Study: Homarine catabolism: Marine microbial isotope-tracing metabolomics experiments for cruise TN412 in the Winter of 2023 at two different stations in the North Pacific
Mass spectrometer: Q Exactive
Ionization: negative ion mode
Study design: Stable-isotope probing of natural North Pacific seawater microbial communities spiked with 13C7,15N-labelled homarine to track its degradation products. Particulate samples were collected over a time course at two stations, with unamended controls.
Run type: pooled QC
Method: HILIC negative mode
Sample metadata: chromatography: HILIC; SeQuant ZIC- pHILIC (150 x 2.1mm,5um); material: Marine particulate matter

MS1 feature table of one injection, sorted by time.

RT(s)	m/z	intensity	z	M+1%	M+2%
329	124.001	4.0e4	-	-	-
333	112.985	4.7e4	-	-	-
334	210.059	1.7e5	-	-	-
334	61.017	1.1e5	-	-	-
334	112.998	6.7e4	-	-	-
334	94.029	3.4e4	-	-	-
336	61.027	7.8e4	-	-	-
336	148.112	5.7e4	-	-	-
337	65.997	9.1e4	-	-	-
337	114.019	6.1e4	-	-	-
337	72.992	6.1e4	-	-	-
337	377.983	5.0e4	-	-	-
338	214.080	2.1e5	-	-	-
338	107.035	1.9e5	-	-	-
338	92.049	1.3e5	-	-	-
338	141.001	1.2e5	-	-	-
338	82.029	1.0e5	-	-	-
338	82.040	1.0e5	-	-	-
338	68.013	9.2e4	-	-	-
338	107.024	5.7e4	-	-	-
338	212.017	5.6e4	-	-	-
338	150.066	4.6e4	-	-	-
339	123.055	9.0e4	-	-	-
339	105.045	8.8e4	-	-	-
339	95.024	5.4e4	-	-	-
339	81.045	5.4e4	-	-	-
339	111.055	4.8e4	-	-	-
340	61.027	9.5e4	-	-	-
340	95.975	4.1e4	-	-	-
340	311.169	3.9e4	-	-	-
341	473.283	6.7e4	-	-	-
341	268.925	5.7e4	-	-	-
342	96.959	4.5e4	-	-	-
342	138.066	4.3e4	-	-	-
342	357.062	4.0e4	-	-	-
344	205.159	1.8e5	-	-	-
344	132.056	1.2e5	-	-	-
344	61.004	6.2e4	-	-	-
344	211.277	5.9e4	-	-	-
344	212.877	5.0e4	-	-	-
